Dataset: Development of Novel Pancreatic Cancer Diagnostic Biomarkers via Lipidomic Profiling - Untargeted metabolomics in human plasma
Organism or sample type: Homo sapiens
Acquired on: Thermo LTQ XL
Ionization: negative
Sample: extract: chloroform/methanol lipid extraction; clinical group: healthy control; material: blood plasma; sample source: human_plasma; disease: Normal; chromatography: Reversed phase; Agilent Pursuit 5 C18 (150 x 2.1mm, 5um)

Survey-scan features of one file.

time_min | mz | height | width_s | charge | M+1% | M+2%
0.09 | 91.0 | 5.5e5 | 2 | - | - | -
0.17 | 91.0 | 1.2e6 | 3 | - | - | -
0.32 | 155.0 | 5.3e4 | 6 | - | - | -
0.67 | 89.0 | 5.5e4 | 3 | - | - | -
0.71 | 91.0 | 4.6e5 | 3 | - | - | -
0.77 | 89.0 | 4.9e4 | 10 | - | - | -
0.78 | 155.0 | 4.9e4 | 15 | - | - | -
0.91 | 145.1 | 5.4e4 | 5 | - | - | -
1.03 | 201.1 | 4.9e4 | 11 | - | - | -
1.05 | 91.0 | 4.9e5 | 8 | - | - | -
1.05 | 187.1 | 6.6e4 | 18 | - | - | -
1.06 | 250.1 | 5.1e4 | 2 | - | - | -
1.10 | 162.8 | 6.2e5 | 3 | - | - | -
1.10 | 160.8 | 6.2e5 | 3 | - | - | -
1.10 | 197.8 | 4.4e5 | 2 | - | - | -
1.10 | 195.8 | 3.4e5 | 2 | - | - | -
1.10 | 144.9 | 1.6e5 | 3 | - | - | -
1.14 | 150.9 | 1.6e6 | 4 | - | - | -
1.14 | 152.9 | 1.6e6 | 3 | - | - | -
1.14 | 94.9 | 1.6e6 | 7 | - | - | -
1.14 | 92.9 | 1.2e6 | 9 | - | - | -
1.14 | 268.8 | 1.1e6 | 3 | - | - | -
1.14 | 210.8 | 8.7e5 | 4 | - | - | -
1.14 | 208.8 | 7.4e5 | 4 | - | - | -
1.14 | 270.8 | 7.2e5 | 3 | - | - | -
1.14 | 266.8 | 6.8e5 | 3 | - | - | -
1.14 | 154.9 | 4.8e5 | 3 | - | - | -
1.14 | 212.8 | 4.1e5 | 2 | - | - | -
1.14 | 96.9 | 2.7e5 | 2 | - | - | -
1.16 | 215.0 | 3.2e6 | 10 | - | - | -
1.16 | 217.0 | 1.1e6 | 10 | - | - | -
1.17 | 91.0 | 7.9e5 | 7 | - | - | -
1.17 | 220.9 | 3.4e5 | 6 | - | - | -
1.17 | 278.8 | 2.9e5 | 3 | - | - | -
1.18 | 218.9 | 3.3e5 | 6 | - | - | -
1.23 | 103.0 | 1.8e6 | 12 | - | - | -
1.24 | 225.1 | 1.5e6 | 11 | - | - | -
1.24 | 105.0 | 5.9e5 | 12 | - | - | -
1.24 | 228.9 | 4.3e5 | 9 | - | - | -
1.24 | 230.9 | 2.7e5 | 4 | - | - | -
1.26 | 170.9 | 4.9e5 | 11 | - | - | -
1.29 | 113.0 | 3.3e6 | 8 | - | - | -
1.29 | 181.0 | 6.8e5 | 6 | - | - | -
1.29 | 238.9 | 5.3e5 | 8 | - | - | -
1.29 | 249.0 | 5.3e5 | 5 | - | - | -
1.29 | 129.0 | 2.9e5 | 7 | - | - | -
1.30 | 179.1 | 1.5e6 | 11 | - | - | -
1.30 | 209.1 | 2.9e5 | 9 | - | - | -
1.33 | 157.0 | 5.6e5 | 8 | - | - | -
1.34 | 269.1 | 4.8e5 | 12 | - | - | -
1.35 | 89.0 | 5.2e5 | 13 | - | - | -
1.36 | 420.2 | 2.6e5 | 3 | - | - | -
1.36 | 147.0 | 5.5e5 | 5 | - | - | -
1.39 | 167.0 | 4.1e5 | 9 | - | - | -
1.40 | 210.8 | 2.4e5 | 14 | - | - | -
1.41 | 150.9 | 4.3e5 | 18 | - | - | -
1.41 | 152.9 | 4.2e5 | 21 | - | - | -
1.41 | 208.8 | 1.9e5 | 10 | - | - | -
1.41 | 270.8 | 1.5e5 | 2 | - | - | -
1.43 | 108.9 | 1.6e5 | 6 | - | - | -
1.44 | 129.1 | 7.9e5 | 5 | - | - | -
1.44 | 367.2 | 6.2e5 | 3 | - | - | -
1.49 | 197.8 | 5.9e5 | 23 | - | - | -
1.49 | 171.1 | 1.8e5 | 3 | - | - | -
1.53 | 160.8 | 1.0e6 | 22 | - | - | -
1.53 | 162.8 | 1.0e6 | 22 | - | - | -
1.53 | 369.2 | 5.8e5 | 8 | - | - | -
1.53 | 195.8 | 4.7e5 | 23 | - | - | -
1.53 | 164.8 | 3.2e5 | 22 | - | - | -
1.67 | 199.8 | 3.1e5 | 23 | - | - | -
1.67 | 344.0 | 1.9e5 | 70 | - | - | -
1.68 | 242.2 | 4.9e5 | 7 | - | - | -
1.77 | 91.0 | 8.8e5 | 6 | - | - | -
1.78 | 410.2 | 3.6e6 | 18 | 1 | 22 | -
1.78 | 412.2 | 1.1e6 | 17 | 1 | 23 | -
1.85 | 420.2 | 4.0e6 | 12 | 1 | 25 | -
1.88 | 374.2 | 5.0e5 | 11 | - | - | -
1.89 | 239.1 | 4.5e5 | 8 | - | - | -
2.01 | 154.9 | 1.4e5 | 37 | - | - | -
2.18 | 293.2 | 1.2e6 | 9 | 1 | 18 | -
2.18 | 191.1 | 4.5e5 | 8 | - | - | -
2.18 | 329.2 | 4.1e5 | 10 | - | - | -
2.19 | 239.1 | 2.0e5 | 10 | - | - | -
2.22 | 164.9 | 1.7e5 | 23 | - | - | -
2.23 | 213.0 | 1.1e5 | 54 | - | - | -
2.33 | 255.8 | 2.0e5 | 36 | - | - | -
2.33 | 257.8 | 1.9e5 | 37 | - | - | -
2.33 | 219.8 | 1.7e5 | 34 | - | - | -
2.33 | 221.8 | 1.2e5 | 19 | - | - | -
2.48 | 91.0 | 4.7e5 | 4 | - | - | -
2.48 | 164.9 | 1.7e5 | 48 | - | - | -
2.48 | 129.1 | 6.9e4 | 24 | - | - | -
2.49 | 160.9 | 7.7e4 | 7 | - | - | -
2.60 | 267.1 | 2.2e5 | 7 | - | - | -
2.60 | 448.3 | 8.1e4 | 3 | - | - | -
2.60 | 141.0 | 7.9e4 | 15 | - | - | -
2.60 | 169.0 | 5.8e4 | 17 | - | - | -
2.62 | 89.0 | 6.3e4 | 7 | - | - | -
2.62 | 232.9 | 6.0e4 | 13 | - | - | -
2.65 | 293.9 | 1.0e5 | 6 | - | - | -
2.77 | 265.1 | 1.4e5 | 10 | - | - | -
2.80 | 297.2 | 7.1e4 | 9 | - | - | -
2.84 | 233.1 | 2.3e5 | 7 | - | - | -
2.85 | 91.0 | 4.0e5 | 7 | - | - | -
2.85 | 105.0 | 1.5e5 | 70 | - | - | -
2.85 | 201.1 | 7.3e4 | 37 | - | - | -
2.86 | 187.1 | 9.3e4 | 48 | - | - | -
2.86 | 141.0 | 7.7e4 | 4 | - | - | -
2.86 | 159.0 | 5.6e4 | 7 | - | - | -
2.93 | 215.2 | 9.6e4 | 29 | - | - | -
2.98 | 113.0 | 1.1e6 | 89 | - | - | -
2.98 | 91.0 | 5.2e5 | 2 | - | - | -
2.98 | 175.0 | 3.0e5 | 61 | - | - | -
2.98 | 181.0 | 1.9e5 | 44 | - | - | -
2.98 | 170.9 | 1.4e5 | 17 | - | - | -
2.98 | 238.9 | 1.1e5 | 34 | - | - | -
2.98 | 242.9 | 1.1e5 | 32 | - | - | -
2.98 | 249.0 | 1.1e5 | 23 | - | - | -
2.98 | 239.2 | 1.0e5 | 5 | - | - | -
3.05 | 239.1 | 6.7e5 | 7 | 1 | 11 | -
3.08 | 311.2 | 2.8e5 | 14 | - | - | -
3.22 | 391.3 | 6.6e6 | 6 | 1 | 26 | 3
3.22 | 427.3 | 2.0e6 | 5 | 1 | 24 | -
3.22 | 429.3 | 6.1e5 | 5 | 1 | 25 | -
3.22 | 91.0 | 3.7e5 | 4 | - | - | -
3.22 | 459.3 | 3.1e5 | 6 | - | - | -
3.22 | 449.3 | 2.6e5 | 6 | - | - | -
3.22 | 454.3 | 2.3e5 | 4 | - | - | -
3.29 | 243.2 | 1.1e5 | 31 | - | - | -
3.31 | 325.2 | 3.9e5 | 9 | 1 | 22 | -
3.31 | 241.2 | 1.6e5 | 6 | - | - | -
3.31 | 293.2 | 1.5e5 | 5 | - | - | -
3.31 | 229.2 | 1.3e5 | 75 | - | - | -
3.31 | 344.0 | 8.3e4 | 8 | - | - | -
3.31 | 164.9 | 7.3e4 | 7 | - | - | -
3.36 | 250.1 | 9.5e5 | 6 | 1 | 15 | -
3.42 | 243.2 | 1.3e5 | 12 | - | - | -
3.42 | 249.0 | 8.3e4 | 20 | - | - | -
3.44 | 323.2 | 2.7e5 | 6 | - | - | -
3.44 | 313.1 | 2.4e5 | 6 | - | - | -
3.44 | 315.1 | 9.5e4 | 4 | - | - | -
3.45 | 277.2 | 8.8e4 | 4 | - | - | -
3.53 | 339.2 | 3.2e5 | 10 | 1 | 19 | -
3.53 | 243.2 | 1.3e5 | 3 | - | - | -
3.53 | 297.2 | 1.0e5 | 13 | - | - | -
3.61 | 243.2 | 1.7e5 | 23 | - | - | -
3.61 | 313.2 | 4.9e4 | 4 | - | - | -
3.65 | 257.2 | 1.8e5 | 36 | - | - | -
3.66 | 512.3 | 2.2e5 | 5 | - | - | -
3.67 | 586.3 | 1.5e5 | 5 | - | - | -
3.67 | 145.1 | 5.6e4 | 13 | - | - | -
3.68 | 498.3 | 8.3e4 | 4 | - | - | -
3.70 | 562.3 | 1.9e5 | 6 | - | - | -
3.74 | 249.0 | 5.8e4 | 4 | - | - | -
3.78 | 473.3 | 3.9e5 | 6 | 1 | 31 | -
3.78 | 378.2 | 1.2e5 | 5 | - | - | -
3.80 | 538.3 | 3.8e5 | 5 | 1 | 25 | -
3.80 | 269.2 | 7.8e4 | 21 | - | - | -
3.82 | 283.2 | 5.7e4 | 17 | - | - | -
3.86 | 249.1 | 1.9e5 | 5 | - | - | -
3.89 | 612.3 | 1.7e5 | 5 | - | - | -
3.89 | 187.1 | 1.0e5 | 53 | - | - | -
3.90 | 285.2 | 2.6e5 | 33 | - | - | -
3.90 | 271.2 | 2.0e5 | 40 | - | - | -
3.90 | 173.1 | 1.6e5 | 103 | - | - | -
3.91 | 524.3 | 3.0e5 | 4 | - | - | -
3.91 | 588.3 | 2.9e5 | 5 | 1 | 31 | -
3.92 | 500.3 | 2.2e5 | 5 | - | - | -
3.95 | 295.2 | 9.3e4 | 3 | - | - | -
3.96 | 564.3 | 1.8e6 | 6 | 1 | 29 | 5
3.98 | 476.3 | 6.0e5 | 4 | 1 | 23 | -
3.98 | 554.3 | 1.1e5 | 6 | - | - | -
4.05 | 379.2 | 2.0e5 | 4 | - | - | -
4.07 | 201.1 | 8.6e4 | 51 | - | - | -
4.07 | 311.3 | 6.7e4 | 11 | - | - | -
4.07 | 215.2 | 6.6e4 | 9 | - | - | -
4.11 | 590.3 | 8.3e4 | 4 | - | - | -
4.11 | 159.1 | 5.1e4 | 5 | - | - | -
4.12 | 566.3 | 9.5e4 | 3 | - | - | -
4.17 | 540.3 | 3.2e6 | 6 | 1 | 27 | 5
4.18 | 452.3 | 3.0e5 | 5 | 1 | 22 | -
4.19 | 530.3 | 1.6e5 | 8 | - | - | -
4.22 | 339.2 | 4.2e5 | 4 | 1 | 24 | -
4.23 | 145.1 | 6.2e4 | 7 | - | - | -
4.24 | 566.3 | 9.7e5 | 5 | 1 | 31 | -
4.24 | 313.3 | 2.5e5 | 7 | - | - | -
4.24 | 297.2 | 2.2e5 | 5 | - | - | -
4.24 | 478.3 | 1.8e5 | 4 | - | - | -
4.28 | 301.2 | 2.4e5 | 4 | - | - | -
4.28 | 229.2 | 9.6e4 | 22 | - | - | -
4.28 | 257.2 | 9.4e4 | 22 | - | - | -
4.28 | 243.2 | 8.1e4 | 21 | - | - | -
4.28 | 201.1 | 7.8e4 | 8 | - | - | -
4.29 | 325.3 | 9.2e4 | 16 | - | - | -
4.29 | 311.3 | 7.7e4 | 16 | - | - | -
4.30 | 271.2 | 1.0e6 | 4 | 1 | 18 | -
4.33 | 277.2 | 1.8e5 | 4 | - | - | -
4.33 | 353.3 | 6.4e4 | 12 | - | - | -
4.34 | 327.3 | 2.5e5 | 9 | - | - | -
4.34 | 249.0 | 6.3e4 | 8 | - | - | -
4.36 | 436.3 | 7.6e4 | 2 | - | - | -
4.38 | 524.3 | 8.6e4 | 2 | - | - | -
4.39 | 201.1 | 6.9e4 | 11 | - | - | -
4.39 | 215.2 | 5.8e4 | 4 | - | - | -
4.40 | 360.3 | 6.5e4 | 3 | - | - | -
4.43 | 465.3 | 9.9e4 | 7 | - | - | -
4.43 | 554.3 | 7.9e4 | 4 | - | - | -
4.49 | 327.2 | 1.1e6 | 4 | 1 | 24 | -
4.49 | 363.2 | 5.7e5 | 4 | 1 | 24 | -
4.49 | 365.2 | 1.7e5 | 3 | - | - | -
4.49 | 395.2 | 8.5e4 | 3 | - | - | -
4.49 | 735.6 | 8.2e4 | 5 | - | - | -
4.54 | 303.2 | 3.0e5 | 4 | - | - | -
4.54 | 659.5 | 1.5e5 | 8 | - | - | -
4.54 | 479.4 | 1.2e5 | 8 | - | - | -
4.57 | 349.3 | 1.1e6 | 3 | 1 | 19 | -
4.57 | 113.0 | 6.0e5 | 20 | - | - | -
4.57 | 351.3 | 3.4e5 | 3 | - | - | -
4.57 | 181.0 | 1.1e5 | 17 | - | - | -
4.58 | 359.3 | 2.3e5 | 3 | - | - | -
4.61 | 279.2 | 8.8e5 | 3 | 1 | 20 | -
4.61 | 341.3 | 4.4e5 | 10 | 1 | 21 | -
4.61 | 327.3 | 4.2e5 | 7 | - | - | -
4.61 | 313.3 | 4.2e5 | 8 | - | - | -
4.61 | 299.3 | 3.3e5 | 5 | - | - | -
4.61 | 325.3 | 1.1e5 | 10 | - | - | -
4.61 | 367.3 | 1.0e5 | 8 | - | - | -
4.63 | 257.2 | 8.9e4 | 16 | - | - | -
4.64 | 480.3 | 3.3e5 | 5 | - | - | -
4.64 | 329.2 | 1.3e5 | 3 | - | - | -
4.65 | 568.4 | 1.1e6 | 5 | 1 | 28 | -
4.66 | 250.1 | 6.1e4 | 5 | - | - | -
4.69 | 187.1 | 1.0e5 | 11 | - | - | -
4.70 | 465.3 | 1.3e6 | 8 | 1 | 30 | -
4.70 | 173.1 | 1.4e5 | 9 | - | - | -
4.70 | 201.1 | 8.5e4 | 9 | - | - | -
4.70 | 243.2 | 8.5e4 | 11 | - | - | -
4.70 | 215.2 | 7.2e4 | 7 | - | - | -
4.71 | 229.2 | 8.9e4 | 10 | - | - | -
4.78 | 299.3 | 3.2e5 | 6 | - | - | -
4.78 | 479.3 | 1.8e5 | 5 | - | - | -
4.80 | 103.0 | 6.6e4 | 5 | - | - | -
4.86 | 355.3 | 4.5e5 | 10 | - | - | -
4.86 | 341.3 | 4.2e5 | 7 | - | - | -
4.86 | 255.2 | 3.8e5 | 3 | - | - | -
4.86 | 313.3 | 2.2e5 | 11 | - | - | -
4.86 | 339.3 | 1.1e5 | 8 | - | - | -
4.86 | 160.8 | 8.7e4 | 2 | - | - | -
4.86 | 271.2 | 8.5e4 | 16 | - | - | -
4.87 | 325.3 | 1.2e5 | 6 | - | - | -
4.87 | 328.3 | 9.8e4 | 7 | - | - | -
4.92 | 369.3 | 3.9e5 | 7 | - | - | -
4.93 | 249.0 | 1.5e5 | 14 | - | - | -
4.93 | 353.3 | 1.4e5 | 11 | - | - | -
4.93 | 367.3 | 1.3e5 | 10 | - | - | -
4.93 | 356.3 | 9.2e4 | 8 | - | - | -
4.94 | 281.2 | 1.5e6 | 4 | 1 | 18 | -
4.94 | 341.3 | 4.8e5 | 4 | 1 | 22 | -
4.94 | 327.3 | 3.4e5 | 4 | - | - | -
4.94 | 493.3 | 3.3e5 | 5 | - | - | -
4.94 | 383.4 | 2.4e5 | 10 | - | - | -
4.94 | 381.3 | 1.3e5 | 10 | - | - | -
4.94 | 507.3 | 1.3e5 | 10 | - | - | -
4.94 | 395.3 | 1.1e5 | 8 | - | - | -
4.95 | 317.2 | 2.3e5 | 4 | - | - | -
4.95 | 397.4 | 1.7e5 | 5 | - | - | -
4.96 | 113.0 | 9.0e5 | 21 | - | - | -
4.96 | 181.0 | 2.1e5 | 12 | - | - | -
4.97 | 334.3 | 1.3e5 | 3 | - | - | -
4.98 | 393.3 | 1.8e5 | 4 | - | - | -
4.99 | 271.2 | 6.2e4 | 4 | - | - | -
5.02 | 229.2 | 9.0e4 | 17 | - | - | -
5.02 | 257.2 | 7.2e4 | 23 | - | - | -
5.02 | 187.1 | 7.1e4 | 3 | - | - | -
5.03 | 201.1 | 7.0e4 | 11 | - | - | -
5.04 | 173.1 | 1.2e5 | 15 | - | - | -
5.04 | 103.0 | 1.0e5 | 18 | - | - | -
5.09 | 377.3 | 1.4e6 | 5 | 1 | 20 | -
5.09 | 379.3 | 4.4e5 | 5 | 1 | 19 | -
5.09 | 564.3 | 2.8e5 | 5 | 1 | 36 | -
5.09 | 387.3 | 2.2e5 | 5 | - | - | -
5.09 | 404.3 | 1.7e5 | 5 | - | - | -
5.10 | 346.2 | 3.2e5 | 5 | - | - | -
5.15 | 465.3 | 5.8e4 | 12 | - | - | -
5.21 | 201.1 | 6.5e4 | 10 | - | - | -
5.21 | 271.2 | 6.3e4 | 18 | - | - | -
5.21 | 250.1 | 5.3e4 | 11 | - | - | -
5.21 | 215.2 | 5.2e4 | 9 | - | - | -
5.23 | 243.2 | 6.3e4 | 11 | - | - | -
5.24 | 173.1 | 9.7e4 | 11 | - | - | -
5.24 | 187.1 | 6.4e4 | 11 | - | - | -
5.25 | 215.1 | 5.0e4 | 14 | - | - | -
5.29 | 405.3 | 4.9e4 | 9 | - | - | -
5.36 | 433.3 | 4.5e4 | 7 | - | - | -
5.39 | 344.0 | 5.4e4 | 7 | - | - | -
5.40 | 397.4 | 1.5e5 | 16 | - | - | -
5.40 | 411.4 | 1.2e5 | 15 | - | - | -
5.40 | 341.3 | 9.1e4 | 21 | - | - | -
5.40 | 139.0 | 8.2e4 | 51 | - | - | -
5.40 | 319.2 | 7.2e4 | 3 | - | - | -
5.40 | 381.3 | 6.1e4 | 6 | - | - | -
5.40 | 409.4 | 5.3e4 | 4 | - | - | -
5.40 | 395.4 | 5.2e4 | 3 | - | - | -
5.40 | 165.0 | 5.1e4 | 11 | - | - | -
5.40 | 367.3 | 4.9e4 | 4 | - | - | -
5.41 | 283.3 | 1.9e5 | 5 | - | - | -
5.42 | 249.0 | 6.7e4 | 11 | - | - | -
5.42 | 370.3 | 5.6e4 | 4 | - | - | -
5.44 | 372.3 | 1.7e5 | 5 | - | - | -
5.45 | 353.3 | 7.3e4 | 7 | - | - | -
5.48 | 173.1 | 7.9e4 | 14 | - | - | -
5.48 | 425.4 | 4.9e4 | 10 | - | - | -
5.49 | 229.2 | 8.5e4 | 14 | - | - | -
5.51 | 243.2 | 8.0e4 | 11 | - | - | -
5.52 | 187.1 | 7.8e4 | 12 | - | - | -
5.53 | 201.1 | 7.6e4 | 6 | - | - | -
5.53 | 271.2 | 7.3e4 | 13 | - | - | -
5.53 | 299.3 | 6.8e4 | 31 | - | - | -
5.53 | 215.2 | 6.6e4 | 15 | - | - | -
5.54 | 369.3 | 1.6e5 | 18 | - | - | -
5.54 | 229.2 | 9.0e4 | 10 | - | - | -
5.54 | 257.2 | 8.4e4 | 11 | - | - | -
5.54 | 313.3 | 6.9e4 | 31 | - | - | -
5.55 | 285.2 | 7.9e4 | 32 | - | - | -
5.55 | 201.1 | 6.1e4 | 45 | - | - | -
5.56 | 215.1 | 6.2e4 | 45 | - | - | -
5.58 | 187.1 | 1.0e5 | 44 | - | - | -
5.59 | 405.3 | 9.4e4 | 7 | - | - | -
5.59 | 243.2 | 9.4e4 | 56 | - | - | -
5.59 | 433.3 | 7.1e4 | 13 | - | - | -
5.59 | 391.3 | 5.6e4 | 5 | - | - | -
5.59 | 117.0 | 4.4e4 | 4 | - | - | -
5.60 | 419.3 | 7.8e4 | 7 | - | - | -
5.60 | 447.4 | 6.1e4 | 10 | - | - | -
5.60 | 165.0 | 5.2e4 | 25 | - | - | -
5.60 | 344.0 | 4.6e4 | 28 | - | - | -
5.66 | 885.5 | 8.5e4 | 8 | 1 | 48 | -
5.82 | 257.2 | 3.7e4 | 8 | - | - | -
5.84 | 285.2 | 4.4e4 | 5 | - | - | -
5.85 | 271.2 | 3.9e4 | 11 | - | - | -
5.89 | 355.3 | 5.1e4 | 12 | - | - | -
5.92 | 381.3 | 4.7e4 | 3 | - | - | -
5.94 | 257.2 | 5.1e4 | 8 | - | - | -
5.94 | 285.2 | 4.5e4 | 5 | - | - | -
5.97 | 341.3 | 3.6e4 | 39 | - | - | -
5.98 | 213.0 | 3.4e4 | 10 | - | - | -
6.04 | 257.2 | 5.9e4 | 7 | - | - | -
6.04 | 103.0 | 4.3e4 | 15 | - | - | -
6.04 | 249.0 | 3.3e4 | 6 | - | - | -
6.10 | 327.3 | 3.7e4 | 45 | - | - | -
6.15 | 719.5 | 1.3e5 | 7 | 1 | 46 | -
6.15 | 243.2 | 6.9e4 | 57 | - | - | -
6.15 | 201.1 | 6.9e4 | 42 | - | - | -
6.15 | 271.2 | 5.2e4 | 39 | - | - | -
6.15 | 293.2 | 4.0e4 | 45 | - | - | -
6.15 | 425.4 | 3.7e4 | 30 | - | - | -
6.18 | 257.2 | 7.0e4 | 31 | - | - | -
6.18 | 643.6 | 6.3e4 | 4 | - | - | -
6.18 | 285.2 | 5.4e4 | 39 | - | - | -
6.20 | 369.3 | 3.2e4 | 7 | - | - | -
6.25 | 746.6 | 6.3e4 | 7 | - | - | -
6.29 | 745.5 | 1.5e5 | 8 | - | - | -
6.37 | 201.1 | 6.1e4 | 14 | - | - | -
6.37 | 131.1 | 2.5e4 | 5 | - | - | -
6.40 | 173.1 | 1.1e5 | 45 | - | - | -
6.40 | 215.2 | 5.5e4 | 5 | - | - | -
6.40 | 355.3 | 2.6e4 | 6 | - | - | -
6.40 | 425.4 | 2.6e4 | 6 | - | - | -
6.40 | 181.0 | 2.4e4 | 4 | - | - | -
6.50 | 733.5 | 5.4e4 | 6 | - | - | -
6.50 | 215.2 | 4.9e4 | 8 | - | - | -
6.50 | 145.1 | 4.0e4 | 41 | - | - | -
6.50 | 131.1 | 2.5e4 | 20 | - | - | -
6.52 | 173.1 | 1.1e5 | 3 | - | - | -
6.52 | 159.1 | 4.4e4 | 49 | - | - | -
6.57 | 173.1 | 1.1e5 | 13 | - | - | -
6.57 | 215.2 | 4.4e4 | 12 | - | - | -
6.58 | 383.4 | 2.7e4 | 5 | - | - | -
6.67 | 824.5 | 8.5e4 | 7 | 1 | 47 | -
6.67 | 138.0 | 3.3e4 | 34 | - | - | -
6.67 | 239.1 | 2.0e4 | 13 | - | - | -
6.71 | 169.0 | 2.5e4 | 58 | - | - | -
6.72 | 250.1 | 1.4e5 | 21 | 1 | 15 | -
6.72 | 213.0 | 2.9e4 | 82 | - | - | -
6.74 | 800.5 | 4.7e4 | 7 | 1 | 47 | -
6.75 | 826.6 | 4.1e4 | 6 | 1 | 51 | -
6.82 | 381.4 | 1.4e4 | 6 | - | - | -
6.82 | 395.4 | 1.3e4 | 6 | - | - | -
6.82 | 367.4 | 1.3e4 | 6 | - | - | -
6.83 | 747.6 | 3.1e5 | 8 | 1 | 44 | 10
6.84 | 737.5 | 1.3e4 | 5 | - | - | -
6.92 | 251.1 | 2.0e4 | 34 | - | - | -
6.97 | 850.6 | 7.9e4 | 8 | 1 | 52 | 17
6.99 | 762.5 | 1.3e4 | 3 | - | - | -
7.01 | 773.6 | 1.7e4 | 6 | - | - | -
7.01 | 425.4 | 1.2e4 | 3 | - | - | -
7.03 | 776.5 | 1.9e4 | 6 | - | - | -
7.05 | 187.1 | 2.3e4 | 13 | - | - | -
7.07 | 582.5 | 2.1e4 | 6 | - | - | -
7.10 | 826.6 | 1.1e5 | 7 | 1 | 48 | 13
